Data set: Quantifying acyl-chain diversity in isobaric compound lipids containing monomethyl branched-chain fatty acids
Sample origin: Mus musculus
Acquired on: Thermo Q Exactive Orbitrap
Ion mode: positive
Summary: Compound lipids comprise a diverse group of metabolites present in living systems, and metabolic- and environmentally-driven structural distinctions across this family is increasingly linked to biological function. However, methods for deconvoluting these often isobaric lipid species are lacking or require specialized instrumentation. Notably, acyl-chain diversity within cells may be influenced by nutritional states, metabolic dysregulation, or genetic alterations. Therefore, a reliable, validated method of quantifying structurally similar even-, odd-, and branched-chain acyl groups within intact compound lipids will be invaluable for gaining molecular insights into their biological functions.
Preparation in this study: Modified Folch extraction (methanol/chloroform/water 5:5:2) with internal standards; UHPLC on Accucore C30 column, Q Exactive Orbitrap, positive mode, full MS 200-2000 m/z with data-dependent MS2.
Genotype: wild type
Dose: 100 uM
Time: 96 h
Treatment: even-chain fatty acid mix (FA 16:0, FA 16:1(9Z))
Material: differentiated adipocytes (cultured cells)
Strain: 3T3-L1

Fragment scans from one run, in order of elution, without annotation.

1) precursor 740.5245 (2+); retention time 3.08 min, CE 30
{"mass": [133.0853, 147.1011, 103.0753, 159.1369, 701.0453, 109.9290],
 "rel": [100, 92, 89, 86, 40, 35]}

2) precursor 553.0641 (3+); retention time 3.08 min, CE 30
{"mass": [133.0849, 191.1277, 1336.5039, 1096.0193, 666.4537, 203.1638, 202.6712, 145.1216, 128.3830],
 "rel": [100, 60, 49, 47, 43, 31, 30, 26, 22]}

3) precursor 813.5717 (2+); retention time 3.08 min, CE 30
{"mass": [1087.7006, 133.0851, 770.0013, 356.0881, 303.5727, 314.5322, 244.4988, 245.3969, 144.5331, 185.4929, 117.2108, 120.2262],
 "rel": [100, 98, 72, 68, 64, 55, 55, 52, 52, 47, 40, 40]}

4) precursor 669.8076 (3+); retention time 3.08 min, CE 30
{"mass": [1089.6406, 1762.2020, 1023.9355, 147.1010, 159.1379, 145.1212, 260.0590, 234.4259, 177.1367, 143.8704],
 "rel": [100, 86, 83, 75, 63, 54, 49, 49, 47, 40]}

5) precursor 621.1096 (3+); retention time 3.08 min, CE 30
{"mass": [133.0851, 630.4205, 191.1253, 317.4141, 161.1161, 145.1215, 213.1750, 147.1010, 147.5202],
 "rel": [100, 75, 71, 65, 60, 54, 53, 52, 41]}

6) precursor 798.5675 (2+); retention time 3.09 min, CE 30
{"mass": [145.1213, 133.0854, 159.1378, 1249.1068, 764.9024, 758.3633, 147.0997, 530.0123, 355.3786, 206.0971, 282.2338, 191.1287, 235.5314, 153.5882, 192.3347, 181.1832, 131.1050, 141.4445, 182.8219, 121.4664, 138.4862],
 "rel": [100, 88, 75, 72, 69, 68, 61, 54, 53, 52, 50, 49, 49, 41, 38, 38, 37, 35, 34, 34, 30]}

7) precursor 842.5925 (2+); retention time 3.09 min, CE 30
{"mass": [133.0852, 417.6848, 1089.7452, 488.6462, 354.9249, 336.0517, 159.1364, 549.2319, 168.8097, 191.1264],
 "rel": [100, 65, 61, 61, 57, 57, 55, 49, 42, 42]}

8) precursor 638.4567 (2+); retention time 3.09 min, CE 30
{"mass": [89.0597, 92.0093, 487.0865, 103.0750, 1167.5417, 1257.3065, 133.0861, 1080.6882, 1206.7549, 813.0870, 1081.3002, 159.1373, 1055.2102, 345.7901, 109.6266, 205.5464],
 "rel": [100, 74, 40, 38, 37, 36, 36, 35, 34, 33, 33, 32, 32, 30, 28, 26]}

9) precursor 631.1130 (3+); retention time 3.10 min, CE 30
{"mass": [133.0852, 1860.1582, 1812.3373, 498.8192, 159.1371, 297.5368, 147.1009, 131.7201, 150.8741],
 "rel": [100, 67, 67, 52, 50, 43, 34, 33, 31]}

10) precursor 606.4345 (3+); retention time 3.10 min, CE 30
{"mass": [133.0855, 191.1275, 604.1573, 925.0197, 147.1011, 205.1432, 159.1379, 223.2304, 192.8164, 215.2387, 177.1126, 133.7914],
 "rel": [100, 77, 65, 63, 49, 48, 45, 45, 37, 34, 33, 28]}

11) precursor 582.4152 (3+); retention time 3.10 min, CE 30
{"mass": [1051.3566, 133.0848, 875.9714, 1093.3400, 384.1913, 147.1002, 191.1272, 201.2292],
 "rel": [100, 99, 81, 75, 66, 61, 53, 50]}

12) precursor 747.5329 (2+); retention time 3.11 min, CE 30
{"mass": [133.0856, 103.0749, 159.1370, 147.1010, 145.1215, 356.0847, 121.0437, 633.6129, 1475.9260, 800.1830, 178.8041, 208.3474, 139.4729, 191.1279, 315.3187, 389.2937, 131.1062, 119.8566],
 "rel": [100, 62, 46, 38, 36, 28, 24, 24, 23, 23, 23, 22, 22, 22, 21, 20, 19, 17]}

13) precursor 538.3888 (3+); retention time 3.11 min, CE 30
{"mass": [1087.7344, 801.6254, 901.0080, 821.3149, 574.8301, 553.7888, 299.0607, 133.0859, 412.1744, 230.8934, 267.3131, 325.6128, 267.4020, 387.6091, 159.1364, 175.4034, 114.8620],
 "rel": [100, 92, 91, 84, 81, 71, 65, 64, 63, 62, 57, 57, 57, 57, 48, 47, 37]}

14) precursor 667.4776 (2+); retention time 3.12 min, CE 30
{"mass": [92.0093, 147.1012, 159.1379, 103.0753, 191.1276, 133.0851, 177.1115, 755.1825, 455.5697, 113.3871, 302.4144, 217.1779, 272.5765, 211.1968],
 "rel": [100, 65, 64, 59, 56, 43, 33, 31, 29, 29, 29, 28, 26, 25]}

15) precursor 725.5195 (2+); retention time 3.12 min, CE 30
{"mass": [159.1371, 103.0750, 133.0854, 147.1010, 145.1229, 131.1071, 587.2150, 115.1112, 919.5545, 101.0596, 183.8341, 147.7151, 120.7487, 153.3091, 106.8527],
 "rel": [100, 97, 96, 71, 52, 50, 48, 46, 44, 41, 40, 38, 37, 36, 35]}

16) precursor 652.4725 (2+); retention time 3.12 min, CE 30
{"mass": [103.0751, 159.1372, 133.0859, 92.0130, 92.0072, 1026.9286, 189.1485, 504.0426, 792.5163, 1304.8735, 203.1636, 120.7742, 415.6006, 465.7046, 243.1127, 271.7670, 211.2144, 123.2639, 122.2898, 144.0652, 97.0896],
 "rel": [100, 92, 83, 81, 79, 59, 56, 55, 54, 53, 51, 47, 46, 46, 44, 43, 42, 41, 41, 41, 39]}

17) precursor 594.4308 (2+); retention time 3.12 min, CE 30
{"mass": [89.0594, 92.0093, 133.0849, 103.0746, 159.1372, 1005.9088, 147.1019, 1152.5154, 845.1525, 87.0799, 1147.6866, 316.1310, 83.0853, 101.0958, 230.9656, 167.7022],
 "rel": [100, 57, 47, 32, 32, 24, 22, 21, 21, 21, 20, 19, 19, 19, 17, 15]}

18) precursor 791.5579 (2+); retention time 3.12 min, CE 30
{"mass": [1531.4855, 133.0852, 1273.7070, 145.1215, 424.6317, 601.0461, 855.8405, 274.2938, 443.9568, 213.9896, 182.3198, 147.1002, 143.7771, 152.2347, 135.9828, 112.4328, 127.2342],
 "rel": [100, 91, 87, 72, 69, 67, 66, 62, 58, 49, 47, 46, 46, 41, 38, 33, 33]}

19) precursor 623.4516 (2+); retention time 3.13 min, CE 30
{"mass": [89.0597, 103.0750, 159.1377, 92.0093, 133.0859, 147.1002, 145.1213, 919.7379, 330.3115, 650.3271, 117.0906, 337.1009, 546.0667, 101.0962, 285.3226, 87.0620, 430.4425, 136.1017, 219.1794, 128.6297, 104.9559, 104.3163],
 "rel": [100, 55, 48, 45, 38, 26, 23, 20, 20, 19, 19, 18, 18, 17, 17, 16, 16, 16, 15, 15, 13, 13]}

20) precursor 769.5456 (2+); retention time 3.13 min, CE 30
{"mass": [133.0855, 159.1378, 1099.5399, 667.6446, 147.1004, 407.6017, 1229.4928, 393.0803, 448.5255, 539.1557, 277.9993, 169.6763, 194.2053, 138.3482, 179.0186],
 "rel": [100, 67, 60, 57, 55, 51, 49, 48, 44, 43, 42, 40, 40, 40, 36]}

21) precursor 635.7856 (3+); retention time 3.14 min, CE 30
{"mass": [1227.0067, 159.1377, 516.0161, 565.2224, 133.0848, 379.6009, 319.0137, 272.4065, 177.1120, 193.0833, 184.4115, 145.1214, 160.1816, 145.9637, 172.2649],
 "rel": [100, 84, 84, 84, 82, 82, 76, 68, 62, 61, 59, 52, 48, 47, 45]}

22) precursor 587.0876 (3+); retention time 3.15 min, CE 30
{"mass": [133.0855, 627.1025, 863.8291, 447.4185, 744.2805, 649.3614, 605.0478, 177.1111, 147.1010, 191.1276, 351.0695, 403.8195, 145.1219, 203.1647, 213.6267, 215.0512, 176.1327, 180.3573, 141.7259, 124.1942, 126.2535],
 "rel": [100, 73, 70, 68, 67, 65, 65, 64, 63, 63, 62, 60, 55, 52, 50, 44, 41, 40, 37, 36, 35]}

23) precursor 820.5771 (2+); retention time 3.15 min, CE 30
{"mass": [942.6424, 625.2867, 389.6691, 159.1378, 515.3701, 835.6672, 133.0856, 478.9731, 147.1010, 182.8257, 217.2408, 233.2998, 191.1263, 122.4560, 128.8274, 127.9674, 127.0325, 119.6635],
 "rel": [100, 88, 87, 86, 85, 85, 77, 70, 66, 60, 59, 57, 56, 50, 47, 42, 41, 37]}

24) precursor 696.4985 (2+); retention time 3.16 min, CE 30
{"mass": [133.0861, 103.0752, 159.1380, 147.1019, 191.1278, 884.0388, 203.1651, 1135.1696, 1085.9647, 534.1779, 101.0596, 952.1005, 145.1222, 751.0453, 558.8515, 191.7194, 101.0957, 223.7078, 224.7701, 180.2956, 122.5712],
 "rel": [100, 85, 68, 57, 39, 37, 36, 35, 35, 34, 34, 34, 33, 33, 32, 30, 29, 29, 28, 27, 26]}

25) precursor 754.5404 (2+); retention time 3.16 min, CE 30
{"mass": [133.0861, 482.9323, 1390.0054, 198.3062, 940.7053, 159.1384, 191.1274, 109.5691, 381.0995, 123.0348, 120.1983, 202.9882],
 "rel": [100, 83, 81, 73, 73, 73, 72, 72, 67, 62, 56, 55]}

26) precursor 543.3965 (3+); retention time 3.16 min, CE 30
{"mass": [1499.6234, 751.3599, 147.1012, 356.0464, 652.0743, 458.4092, 413.2715, 353.9968, 159.1377, 357.2945, 278.4093, 133.0854, 134.8403, 170.4463, 169.4480, 115.9729, 115.5685],
 "rel": [100, 95, 90, 88, 86, 79, 76, 73, 68, 66, 65, 61, 60, 56, 54, 42, 42]}

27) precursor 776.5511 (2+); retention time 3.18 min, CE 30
{"mass": [1363.5007, 133.0853, 1129.9215, 378.7231, 755.7928, 145.1212, 304.6864, 233.4419, 174.2573, 141.6027, 127.3124, 133.0750],
 "rel": [100, 85, 83, 71, 70, 67, 52, 48, 47, 44, 37, 36]}

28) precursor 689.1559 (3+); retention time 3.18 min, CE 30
{"mass": [704.4260, 992.5738, 788.9239, 294.3900, 145.1214, 310.6432, 218.8845, 217.4541, 158.5268, 145.6474],
 "rel": [100, 99, 96, 81, 72, 66, 61, 59, 58, 47]}

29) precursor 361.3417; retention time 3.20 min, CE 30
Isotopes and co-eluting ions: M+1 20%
{"mass": [92.0130, 92.0071, 95.0854, 174.0539, 298.2727, 89.0263, 242.9039, 314.9976, 186.8374, 291.7856, 97.1007],
 "rel": [100, 89, 76, 59, 56, 48, 45, 44, 43, 42, 40]}

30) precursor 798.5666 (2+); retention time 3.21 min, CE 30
{"mass": [1509.4987, 790.3767, 159.1361, 355.9254, 352.3188, 261.1643, 270.3662, 278.5625, 224.1465, 156.5380],
 "rel": [100, 93, 76, 65, 65, 58, 56, 56, 56, 43]}
